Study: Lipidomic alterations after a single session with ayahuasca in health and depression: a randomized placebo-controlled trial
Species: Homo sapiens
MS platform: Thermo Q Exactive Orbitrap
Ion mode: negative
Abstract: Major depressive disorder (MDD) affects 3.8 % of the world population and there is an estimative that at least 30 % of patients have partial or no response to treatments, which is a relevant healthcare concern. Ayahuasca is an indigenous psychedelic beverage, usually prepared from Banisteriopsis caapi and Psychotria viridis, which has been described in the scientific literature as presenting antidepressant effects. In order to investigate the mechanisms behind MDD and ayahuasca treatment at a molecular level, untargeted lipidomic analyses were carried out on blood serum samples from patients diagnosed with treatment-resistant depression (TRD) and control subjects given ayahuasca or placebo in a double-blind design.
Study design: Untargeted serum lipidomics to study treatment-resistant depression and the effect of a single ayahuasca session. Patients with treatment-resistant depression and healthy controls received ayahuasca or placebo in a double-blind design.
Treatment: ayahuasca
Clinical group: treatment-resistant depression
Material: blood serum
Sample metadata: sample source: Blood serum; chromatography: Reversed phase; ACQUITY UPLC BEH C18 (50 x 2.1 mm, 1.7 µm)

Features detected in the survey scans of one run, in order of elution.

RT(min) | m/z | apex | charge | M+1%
5.42 | 280.236 | 1.3e5 | - | -
5.42 | 131.071 | 1.1e5 | - | -
5.42 | 547.311 | 8.8e4 | - | -
5.42 | 387.202 | 8.3e4 | - | -
5.42 | 508.357 | 8.1e4 | - | -
5.42 | 125.043 | 7.4e4 | - | -
5.43 | 531.285 | 1.7e5 | - | -
5.43 | 116.929 | 1.7e5 | - | -
5.43 | 327.254 | 1.1e5 | - | -
5.43 | 139.007 | 1.0e5 | - | -
5.43 | 490.873 | 9.8e4 | - | -
5.43 | 431.229 | 9.3e4 | - | -
5.43 | 127.076 | 8.9e4 | - | -
5.45 | 618.298 | 4.7e5 | 1 | 39
5.45 | 540.321 | 4.5e5 | - | -
5.45 | 390.314 | 4.0e5 | - | -
5.45 | 333.229 | 3.4e5 | - | -
5.45 | 491.244 | 3.2e5 | 1 | 36
5.45 | 389.085 | 3.0e5 | - | -
5.45 | 141.011 | 2.7e5 | - | -
5.45 | 513.303 | 2.4e5 | 1 | 26
5.45 | 389.504 | 1.9e5 | - | -
5.45 | 393.250 | 1.8e5 | - | -
5.45 | 217.017 | 1.4e5 | - | -
5.45 | 136.863 | 1.3e5 | - | -
5.45 | 613.541 | 1.2e5 | - | -
5.45 | 319.034 | 1.2e5 | - | -
5.45 | 372.275 | 1.2e5 | - | -
5.45 | 373.187 | 1.2e5 | - | -
5.45 | 415.234 | 9.9e4 | - | -
5.45 | 357.192 | 9.6e4 | - | -
5.45 | 393.268 | 9.3e4 | - | -
5.45 | 425.053 | 7.7e4 | - | -
5.45 | 241.181 | 7.7e4 | - | -
5.46 | 355.011 | 4.2e5 | 1 | 20
5.46 | 507.354 | 2.6e5 | - | -
5.46 | 318.037 | 1.7e5 | - | -
5.46 | 465.273 | 1.7e5 | - | -
5.46 | 257.140 | 1.5e5 | - | -
5.46 | 125.900 | 1.4e5 | - | -
5.46 | 381.337 | 1.3e5 | - | -
5.46 | 227.129 | 1.2e5 | - | -
5.46 | 470.261 | 1.2e5 | - | -
5.46 | 259.119 | 1.2e5 | - | -
5.46 | 271.228 | 1.1e5 | - | -
5.46 | 299.150 | 1.1e5 | - | -
5.46 | 173.045 | 8.8e4 | - | -
5.46 | 117.056 | 8.3e4 | - | -
5.46 | 317.197 | 8.3e4 | - | -
5.46 | 169.017 | 7.5e4 | - | -
5.47 | 471.282 | 2.3e5 | - | -
5.47 | 496.313 | 2.1e5 | - | -
5.47 | 265.148 | 1.9e5 | - | -
5.47 | 282.971 | 1.7e5 | - | -
5.47 | 585.509 | 1.7e5 | - | -
5.47 | 100.934 | 1.2e5 | - | -
5.47 | 173.118 | 1.2e5 | - | -
5.47 | 227.092 | 1.0e5 | - | -
5.47 | 369.206 | 9.3e4 | - | -
5.47 | 255.960 | 9.2e4 | - | -
5.47 | 171.066 | 7.7e4 | - | -
5.47 | 494.828 | 7.4e4 | - | -
5.48 | 591.280 | 4.8e5 | 1 | 44
5.48 | 392.266 | 2.7e5 | - | -
5.48 | 490.250 | 2.6e5 | - | -
5.48 | 541.324 | 2.2e5 | - | -
5.48 | 689.557 | 2.1e5 | - | -
5.48 | 267.233 | 1.7e5 | - | -
5.48 | 510.329 | 1.4e5 | - | -
5.48 | 217.108 | 1.2e5 | - | -
5.48 | 423.385 | 1.1e5 | - | -
5.48 | 378.985 | 1.1e5 | - | -
5.48 | 431.030 | 1.0e5 | - | -
5.48 | 369.301 | 9.8e4 | - | -
5.48 | 345.155 | 9.3e4 | - | -
5.48 | 223.028 | 8.1e4 | - | -
5.48 | 175.098 | 8.1e4 | - | -
5.48 | 471.263 | 7.8e4 | - | -
5.49 | 522.240 | 1.2e5 | - | -
5.49 | 285.207 | 1.1e5 | - | -
5.49 | 231.087 | 1.0e5 | - | -
5.49 | 225.113 | 8.7e4 | - | -
5.49 | 343.176 | 8.4e4 | - | -
5.49 | 113.024 | 8.0e4 | - | -
5.51 | 246.994 | 1.0e5 | - | -
5.51 | 209.004 | 9.8e4 | - | -
5.51 | 159.103 | 9.3e4 | - | -
5.51 | 428.915 | 7.6e4 | - | -
5.52 | 157.051 | 8.7e4 | - | -
5.52 | 405.213 | 8.4e4 | - | -
5.52 | 413.221 | 7.8e4 | - | -
5.53 | 336.894 | 1.1e5 | - | -
5.53 | 457.998 | 8.2e4 | - | -
5.54 | 216.989 | 1.4e5 | - | -
5.54 | 406.936 | 9.0e4 | - | -
5.54 | 165.041 | 8.0e4 | - | -
5.57 | 146.960 | 1.4e5 | - | -
5.57 | 547.312 | 1.1e5 | - | -
5.57 | 169.936 | 7.5e4 | - | -
5.58 | 141.011 | 2.6e5 | - | -
5.58 | 396.146 | 8.4e4 | - | -
5.58 | 619.300 | 7.5e4 | - | -
5.60 | 341.196 | 8.0e4 | - | -
5.60 | 142.012 | 7.5e4 | - | -
5.62 | 217.090 | 1.2e5 | - | -
5.62 | 237.950 | 8.5e4 | - | -
5.63 | 467.286 | 2.1e5 | - | -
5.63 | 229.108 | 8.5e4 | - | -
5.64 | 355.978 | 4.0e5 | - | -
5.64 | 146.960 | 1.4e5 | - | -
5.64 | 141.061 | 1.3e5 | - | -
5.64 | 239.129 | 1.2e5 | - | -
5.64 | 248.080 | 1.0e5 | - | -
5.65 | 216.920 | 1.2e5 | - | -
5.65 | 125.900 | 1.1e5 | - | -
5.65 | 140.973 | 1.0e5 | - | -
5.65 | 352.949 | 8.8e4 | - | -
5.65 | 165.041 | 8.4e4 | - | -
5.66 | 219.999 | 8.3e4 | - | -
5.68 | 141.011 | 2.8e5 | - | -
5.68 | 327.254 | 7.7e4 | - | -
5.69 | 287.911 | 2.7e5 | - | -
5.69 | 423.384 | 8.4e4 | - | -
5.69 | 217.021 | 7.8e4 | - | -
5.70 | 176.981 | 1.1e5 | - | -
5.71 | 435.861 | 7.5e4 | - | -
5.72 | 331.176 | 8.0e4 | - | -
5.74 | 817.579 | 8.6e4 | - | -
5.74 | 415.233 | 8.1e4 | - | -
5.76 | 364.928 | 1.0e5 | - | -
5.76 | 412.950 | 8.0e4 | - | -
5.77 | 356.977 | 8.5e4 | - | -
5.77 | 111.020 | 8.1e4 | - | -
5.78 | 689.557 | 2.2e5 | - | -
5.78 | 301.011 | 1.1e5 | - | -
5.78 | 149.061 | 9.1e4 | - | -
5.78 | 227.092 | 7.7e4 | - | -
5.78 | 451.875 | 7.4e4 | - | -
5.80 | 357.192 | 9.5e4 | - | -
5.80 | 425.276 | 8.9e4 | - | -
5.80 | 447.271 | 8.9e4 | - | -
5.80 | 457.999 | 8.7e4 | - | -
5.81 | 421.299 | 1.5e5 | - | -
5.81 | 523.256 | 1.1e5 | - | -
5.81 | 173.045 | 8.1e4 | - | -
5.82 | 217.087 | 1.6e5 | - | -
5.82 | 391.306 | 7.6e4 | - | -
5.83 | 147.963 | 1.9e5 | - | -
5.83 | 393.905 | 1.6e5 | - | -
5.83 | 146.960 | 1.5e5 | - | -
5.83 | 216.920 | 1.4e5 | - | -
5.83 | 433.955 | 1.0e5 | - | -
5.83 | 125.043 | 7.6e4 | - | -
5.83 | 182.989 | 7.5e4 | - | -
5.85 | 141.063 | 1.1e5 | - | -
5.86 | 146.971 | 1.3e5 | - | -
5.86 | 149.009 | 8.0e4 | - | -
5.87 | 141.011 | 2.8e5 | - | -
5.87 | 169.017 | 7.9e4 | - | -
5.87 | 189.007 | 7.8e4 | - | -
5.88 | 140.986 | 8.4e4 | - | -
5.89 | 227.129 | 9.3e4 | - | -
5.89 | 142.910 | 8.0e4 | - | -
5.89 | 147.013 | 7.5e4 | - | -
5.91 | 209.969 | 4.9e5 | - | -
5.91 | 217.017 | 1.3e5 | - | -
5.91 | 387.203 | 9.7e4 | - | -
5.91 | 229.144 | 8.3e4 | - | -
5.93 | 428.915 | 8.2e4 | - | -
5.94 | 343.176 | 8.8e4 | - | -
5.94 | 178.963 | 8.8e4 | - | -
5.95 | 230.028 | 9.5e4 | - | -
5.97 | 336.952 | 8.2e4 | - | -
5.98 | 619.300 | 1.2e5 | - | -
5.98 | 790.428 | 1.1e5 | - | -
5.98 | 508.356 | 1.1e5 | - | -
5.98 | 391.316 | 1.0e5 | - | -
5.98 | 286.951 | 8.9e4 | - | -
5.99 | 465.342 | 1.7e5 | - | -
5.99 | 274.962 | 1.0e5 | - | -
6.00 | 415.306 | 2.1e5 | - | -
6.00 | 216.916 | 1.4e5 | - | -
6.00 | 157.036 | 8.4e4 | - | -
6.00 | 490.873 | 8.1e4 | - | -
6.02 | 457.998 | 9.1e4 | - | -
6.03 | 541.323 | 1.5e5 | - | -
6.03 | 424.856 | 9.7e4 | - | -
6.03 | 129.019 | 8.1e4 | - | -
6.04 | 217.020 | 8.3e4 | - | -
6.05 | 118.041 | 8.6e4 | - | -
6.05 | 461.240 | 8.1e4 | - | -
6.05 | 131.071 | 7.6e4 | - | -
6.06 | 255.124 | 7.6e4 | - | -
6.08 | 309.280 | 1.1e5 | - | -
6.09 | 217.090 | 1.0e5 | - | -
6.09 | 127.076 | 9.5e4 | - | -
6.10 | 241.181 | 9.5e4 | - | -
6.10 | 492.246 | 8.7e4 | - | -
6.10 | 251.148 | 7.6e4 | - | -
6.11 | 407.265 | 1.0e5 | - | -
